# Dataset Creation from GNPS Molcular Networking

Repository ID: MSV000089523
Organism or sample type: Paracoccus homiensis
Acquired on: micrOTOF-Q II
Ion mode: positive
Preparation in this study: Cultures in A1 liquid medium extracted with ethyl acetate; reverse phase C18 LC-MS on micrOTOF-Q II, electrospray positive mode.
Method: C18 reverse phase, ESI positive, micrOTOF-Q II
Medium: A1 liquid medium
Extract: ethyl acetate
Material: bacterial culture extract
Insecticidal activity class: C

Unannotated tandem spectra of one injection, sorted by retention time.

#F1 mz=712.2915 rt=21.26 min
strong (>30%): 281.102 392.042 575.501 712.285
medium (5-30%): 282.106 367.138 369.138 384.208 393.044 453.167 709.436
weak (<5%): 107.081 130.069 261.018 283.101 291.151 302.205 318.205 328.052 367.291 368.143 385.203 385.290 394.047 395.334 408.073 409.076 412.314 443.290 454.168 507.272 539.188 540.206 595.422 710.250 710.444

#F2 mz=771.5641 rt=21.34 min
strong (>30%): 361.244 611.433 612.438 771.555
medium (5-30%): 100.037 102.088 160.077 261.006 312.287 339.246 362.249 401.233 411.322 412.322 420.074 443.249 456.127 478.115 510.239 511.229 529.420 613.443
weak (<5%): 154.086 263.000 283.128 337.228 338.132 351.170 352.157 359.222 363.251 374.032 382.154 383.302 457.138 457.267

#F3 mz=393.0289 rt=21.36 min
strong (>30%): 393.029
medium (5-30%): 286.989 317.021 319.964 333.001 334.985 360.118 363.209 365.034 366.041 373.011
weak (<5%): 105.071 257.006 258.991 270.984 284.997 286.003 287.988 289.014 300.993 302.015 302.985 311.974 318.993 329.975 330.980 345.049 347.042 361.119 362.127 367.018 373.237 373.998 375.015 375.160 375.260

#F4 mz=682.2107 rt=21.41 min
strong (>30%): 553.145 554.146
medium (5-30%): 130.066 291.112 292.114 551.125 555.145 682.202
weak (<5%): 309.143 495.441 496.466 552.132 556.152 679.400 680.137 680.407

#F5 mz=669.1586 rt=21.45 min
strong (>30%): 130.065
medium (5-30%): 131.071 160.076 540.096 541.098 542.092 667.427
weak (<5%): 103.049 118.059 145.054 161.070 271.220 277.977 290.104 296.095 307.259 321.121 341.294 349.264 353.234 354.127 364.116 365.234 382.057 458.068 478.122 495.442 502.228 534.397 539.262 552.093 601.322 634.052 637.173 655.426 666.283

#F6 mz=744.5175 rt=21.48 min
strong (>30%): 334.197 411.320 611.435 612.440 744.511
medium (5-30%): 100.035 102.088 312.289 335.202 401.237 412.321 613.440
weak (<5%): 138.089 201.123 301.139 313.295 402.247 413.317 416.201 529.428

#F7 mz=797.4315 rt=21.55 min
strong (>30%): 797.428
medium (5-30%): 287.068 300.160 307.022 307.262 310.090 311.098 315.087 323.120 325.150 341.151 348.235 349.216 355.110 365.157 378.760 421.264 442.517 443.733 449.246 453.240 466.243 467.250 491.272 532.298 533.327 550.167 565.318 566.316 582.338 738.513 740.154 782.318
weak (<5%): 291.072 388.089 763.445

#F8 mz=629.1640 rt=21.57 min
strong (>30%): 273.095 357.276 434.062 563.149 593.127 611.157 612.153 627.307
medium (5-30%): 120.048 259.061 265.153 287.092 291.027 299.119 301.090 303.083 311.143 321.113 326.128 346.097 368.060 395.112 402.087 409.138 435.089 439.061 494.111 510.147 523.144 551.107 561.105 569.121 592.365 594.300 626.120 627.494

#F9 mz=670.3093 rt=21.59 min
strong (>30%): 155.070 291.126 345.151 377.162 378.159 431.183 463.200 517.221 670.303
medium (5-30%): 91.046 130.061 292.136 307.100 319.020 320.250 327.132 345.283 346.153 350.145 362.120 368.145 373.090 382.036 414.170 429.256 434.101 478.109 518.243 540.094 541.158 549.225 553.098 652.369 653.307 668.284 668.415

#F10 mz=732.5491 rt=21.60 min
strong (>30%): 732.549
medium (5-30%): 102.087 117.091 291.212 319.202 320.191 349.253 411.307 466.345 611.435 612.444 715.513 716.520 729.499 730.499
weak (<5%): 100.038 133.097 299.112 303.124 308.260 318.207 319.057 321.179 325.272 334.193 353.153 401.243 402.251 407.297 408.296 412.337 453.309 541.395 542.415 575.493 717.557

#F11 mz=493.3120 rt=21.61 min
strong (>30%): 357.277 358.279
medium (5-30%): 95.078 119.082 339.271 423.328 493.305
weak (<5%): 101.020 105.083 106.084 107.083 117.050 130.055 149.095 159.034 256.091 278.990 295.080 297.294 300.140 317.090 321.266 322.259 330.065 340.053 353.069 357.086 363.086 366.092 378.139 436.237 441.343 446.076 457.302 477.215 491.238

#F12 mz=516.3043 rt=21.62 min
strong (>30%): 397.269 516.301
medium (5-30%): 257.116 275.094 285.107 303.099 306.150 319.206 322.142 350.142 398.136 398.273 424.137 439.196 440.198 514.393
weak (<5%): 101.074 118.060 120.037 279.127 307.141 309.118 311.156 312.163 318.183 323.140 357.335 371.197 451.236 466.075 477.245 480.279 482.115 483.320 498.364 513.386

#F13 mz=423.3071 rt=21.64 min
strong (>30%): 357.280 369.277 370.281
medium (5-30%): 105.068 107.083 119.088 130.077 287.112 337.246 355.264 358.281 387.284 388.286 389.257 421.311
weak (<5%): 93.060 95.080 98.976 117.067 121.083 131.084 135.111 142.073 145.095 264.049 283.051 307.166 310.201 325.272 326.980 328.193 336.215 341.227 361.211 371.273 405.297

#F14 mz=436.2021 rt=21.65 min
strong (>30%): 91.046 93.067 95.012 106.086 107.097 109.030 109.093 117.055 121.066 146.049 161.079 261.102 271.028 289.194 291.109 309.111 326.082 328.982 332.002 335.230 337.240 339.051 343.040 343.174 344.230 351.228 367.279 374.219 383.301 390.067 398.119 399.202 410.124 417.051 418.262 433.099

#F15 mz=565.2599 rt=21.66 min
strong (>30%): 130.063 160.076
medium (5-30%): 117.059 131.068 145.049 161.078 277.128 518.999
weak (<5%): 103.045 115.052 118.062 132.076 142.067 148.073 257.097 258.990 259.122 273.090 278.140 281.127 282.114 291.113 293.018 299.068 305.080 328.102 357.271 358.139 364.141 405.188 444.974 485.154 501.199 502.207 535.115 563.296

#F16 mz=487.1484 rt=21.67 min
strong (>30%): 95.078 103.050 109.097 111.021 179.017 244.979 270.029 272.112 273.240 283.118 291.257 295.224 297.028 305.102 314.077 327.184 336.126 361.296 374.008 389.097 390.109 404.258 423.073 424.278 427.268 431.342 454.275 455.111 457.187 458.174 469.151 470.146 471.340 472.335 485.232 485.357

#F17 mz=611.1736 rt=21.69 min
strong (>30%): 160.076 261.007 420.074
medium (5-30%): 123.025 124.036 145.053 161.078 262.010 263.003 372.071 373.078 421.075 422.069 611.171
weak (<5%): 117.055 132.079 138.044 199.029 211.995 245.983 351.170 374.072 388.040 390.028 423.076

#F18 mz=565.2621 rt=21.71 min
strong (>30%): 130.063 145.050 160.076
medium (5-30%): 117.055 131.070 142.059 161.082 277.130 281.125
weak (<5%): 103.055 105.078 115.052 118.064 132.076 276.016 276.121 304.014 304.164 309.111 326.005 340.043 419.225 436.214 499.133 519.006 533.160 563.083

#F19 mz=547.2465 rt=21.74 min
strong (>30%): 353.150 547.242
medium (5-30%): 291.113 303.111 354.150
weak (<5%): 109.096 123.076 130.063 232.098 259.090 261.103 271.083 275.098 276.122 277.128 290.104 292.117 304.121 308.112 321.126 335.134 336.141 355.153 365.145 390.037 482.958 484.974 485.211 513.126 529.231 545.196

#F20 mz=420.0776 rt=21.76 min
strong (>30%): 283.190 302.092 311.084 344.105 364.341 365.294 418.130 418.324
medium (5-30%): 91.056 105.068 119.092 145.064 256.936 257.088 260.973 269.993 275.193 277.216 282.103 284.073 285.101 291.210 304.103 322.078 327.223 341.120 351.223 358.261 360.277 361.136 373.059 383.104 383.251 387.993 390.172 403.296

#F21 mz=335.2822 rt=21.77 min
strong (>30%): 101.003 107.068 108.107 121.093 123.050 127.098 163.074 167.055 235.144 256.086 257.100 259.016 260.110 275.212 280.232 287.075 299.246 304.154 317.126 318.299 319.230 319.360 320.075 333.240 333.313
medium (5-30%): 97.064 105.073 266.912 270.170 280.831 283.193 287.969 288.311 288.990 301.049 314.155

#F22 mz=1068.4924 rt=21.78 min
strong (>30%): 1068.482
medium (5-30%): 155.069 345.154 517.225 539.213
weak (<5%): 259.114 327.143 367.137 413.176 431.192 432.184 453.173 471.176 499.215 535.236 557.225 603.261 604.260 611.165 621.285 625.246 643.255 689.303 690.299 707.306 711.282 729.295 775.345 797.315 815.323 883.345 901.372 965.416 969.391 1051.461 1052.456

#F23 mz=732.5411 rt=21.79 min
strong (>30%): 379.196 732.544
medium (5-30%): 105.068 291.218 345.141 349.260 353.278 361.183 362.176 363.173 380.199 407.295 481.337 483.344 715.520 716.519
weak (<5%): 101.063 106.076 117.092 292.208 299.108 307.271 344.161 350.261 354.277 381.192 408.300 425.312 437.297 457.322 465.337 482.332 541.393 714.432 717.527 730.388

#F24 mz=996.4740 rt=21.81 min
strong (>30%): 155.067 996.465
medium (5-30%): 345.152 367.135 367.210 395.090 420.096 431.188 432.188 445.194 446.200 453.153 479.312 499.211 502.248 517.227 528.328 531.252 536.241 539.201 545.146 549.247 565.118 611.163 617.254 619.274 625.215 657.274 689.299 711.283 724.149 725.293 811.332 894.411 979.422 980.435

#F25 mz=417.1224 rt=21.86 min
strong (>30%): 417.123
medium (5-30%): 295.225 302.094 324.160 333.140 343.126 361.134 371.113 383.321 399.113 415.297
weak (<5%): 106.063 254.081 258.132 271.199 287.121 291.105 297.271 303.108 304.113 306.145 317.127 325.162 332.142 344.124 345.124 352.025 352.153 355.115 357.103 362.138 370.091 372.125 373.157 381.269 398.160

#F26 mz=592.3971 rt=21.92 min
strong (>30%): 592.394
medium (5-30%): 395.313 590.419
weak (<5%): 107.080 121.024 263.033 270.217 275.119 282.157 291.200 293.201 297.167 309.211 315.189 317.215 327.117 331.118 338.263 343.082 347.045 379.244 383.137 383.961 390.042 396.300 397.328 404.117 408.112 418.110 443.269 446.063 498.024 501.068 515.183 558.202 578.240

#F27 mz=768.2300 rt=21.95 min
strong (>30%): 766.489 768.224
medium (5-30%): 160.076 338.164 418.063
weak (<5%): 117.060 130.066 258.988 275.188 314.099 318.154 321.269 322.050 331.126 334.133 350.164 351.164 351.291 356.046 361.246 366.170 372.072 381.189 396.116 416.102 419.064 420.049 451.303 484.092 509.214 538.277 539.273 545.089 577.133 611.431 765.500

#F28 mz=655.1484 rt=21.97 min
strong (>30%): 418.061 655.142
medium (5-30%): 130.064 160.078 291.106 297.100 304.089 308.071 309.202 336.069 338.066 339.079 341.018 356.041 369.086 370.070 372.007 388.023 402.029 403.027 404.035 416.050 417.050 420.044 497.096 509.102 511.124 529.107 543.139 575.121 576.104 577.118 608.130 609.150 652.419 653.415

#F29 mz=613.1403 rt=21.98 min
strong (>30%): 353.151 613.149
medium (5-30%): 261.005 291.118 303.112 354.150 420.065 611.148
weak (<5%): 123.024 130.061 160.092 161.080 262.010 263.009 271.089 275.114 290.110 304.114 308.115 309.151 321.123 335.134 336.141 337.168 352.119 367.194 418.061 419.062 421.054 422.048 425.243 541.316 549.057 579.121 610.152 611.310

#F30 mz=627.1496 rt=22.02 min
strong (>30%): 261.005 411.323 420.077
medium (5-30%): 130.063 160.073 262.010 263.004 301.139 303.105 315.194 321.108 346.045 353.142 367.168 373.072 388.138 390.074 392.087 412.319 421.079 422.066 581.138 627.154
weak (<5%): 291.062 316.170 327.079 361.212 372.074 383.144 423.068 436.079 454.159 464.237 532.408 612.294 625.344

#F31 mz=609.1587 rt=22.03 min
strong (>30%): 160.077 418.059 609.155
medium (5-30%): 145.051 161.080 191.097 370.057 419.062 420.057 577.124
weak (<5%): 117.055 274.016 340.040 350.161 356.040 371.063 386.038 388.021 421.063 578.124

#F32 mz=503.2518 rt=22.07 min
strong (>30%): 130.064 374.199
medium (5-30%): 129.044 131.077 145.047 257.099 261.005 300.244 314.108 327.115 328.131 330.024 350.131 375.113 375.206 383.242 390.190 439.309 441.214 454.138 467.217 469.157 471.050 485.320 501.147 501.284
weak (<5%): 106.068 109.058 270.040 289.148 301.229 381.942 424.097 470.069 473.340 483.056

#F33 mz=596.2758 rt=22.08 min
strong (>30%): 303.125
medium (5-30%): 101.054 155.072 304.134 321.141 327.146 328.146 331.205 345.161 346.144 389.166 390.161 431.190 432.190 579.236 580.250
weak (<5%): 123.073 130.062 259.116 273.104 277.106 283.152 293.115 305.108 317.094 322.134 337.121 370.062 375.145 425.091 451.203 462.125 475.191 476.199 581.231 594.270

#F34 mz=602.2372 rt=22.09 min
strong (>30%): 602.230
medium (5-30%): 281.106 343.120 367.135 429.152 453.174 515.190
weak (<5%): 105.071 259.127 282.105 307.253 368.139 431.161 454.177 516.186 565.392 599.486

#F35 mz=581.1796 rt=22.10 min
strong (>30%): 337.150 581.173
medium (5-30%): 273.096 292.119 305.130 338.157 579.248
weak (<5%): 120.042 130.057 138.047 274.095 277.125 278.148 288.097 289.099 291.109 293.139 306.136 307.263 308.268 309.189 315.103 328.086 339.160 374.118 376.130 395.289 431.096 441.248 473.103 537.304 543.259 547.138 547.243 549.108 578.057

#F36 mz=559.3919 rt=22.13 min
strong (>30%): 559.388
medium (5-30%): 98.094 442.329
weak (<5%): 382.312 396.324 443.337 444.334 517.375 518.373

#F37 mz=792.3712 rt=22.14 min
strong (>30%): 327.147 345.151 413.182 431.189 792.370
medium (5-30%): 281.102 328.146 414.182 432.187 499.221 500.229 517.234 518.226 585.252 586.250 603.253 604.261 605.549 671.285 689.301 690.303 775.329
weak (<5%): 155.066 340.093 346.162 453.181 501.236 519.288 536.845 537.320 538.238 605.288 691.289 764.056 776.315 777.340

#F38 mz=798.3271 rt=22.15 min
strong (>30%): 281.096 798.316
medium (5-30%): 282.100 283.105 367.141 368.151 369.169 374.277 453.181 454.181 556.252
weak (<5%): 270.053 295.134 300.086 320.114 331.197 343.158 356.261 393.119 400.233 437.246 445.332 492.125 506.050 510.230 524.195 537.148 539.992 540.204 557.252 573.140 589.264 590.102 627.253 707.306 782.337

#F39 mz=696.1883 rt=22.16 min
strong (>30%): 567.126 568.128
medium (5-30%): 130.061 289.093 569.121
weak (<5%): 109.053 290.096 307.092 309.193 333.185 345.214 381.236 389.088 429.063 437.069 441.084 486.181 490.113 520.339 549.095 549.219 563.115 567.318 570.135 665.306 694.494

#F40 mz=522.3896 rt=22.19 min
strong (>30%): 522.385
weak (<5%): 105.068 117.064 155.055 259.123 270.069 276.069 288.091 301.145 314.131 316.062 322.079 325.085 341.122 345.196 355.116 356.249 357.122 360.181 375.251 378.156 394.113 409.139 410.108 413.055 414.286 448.153 461.168 473.346 476.214 502.041 503.124 505.184 506.146 519.332 520.208
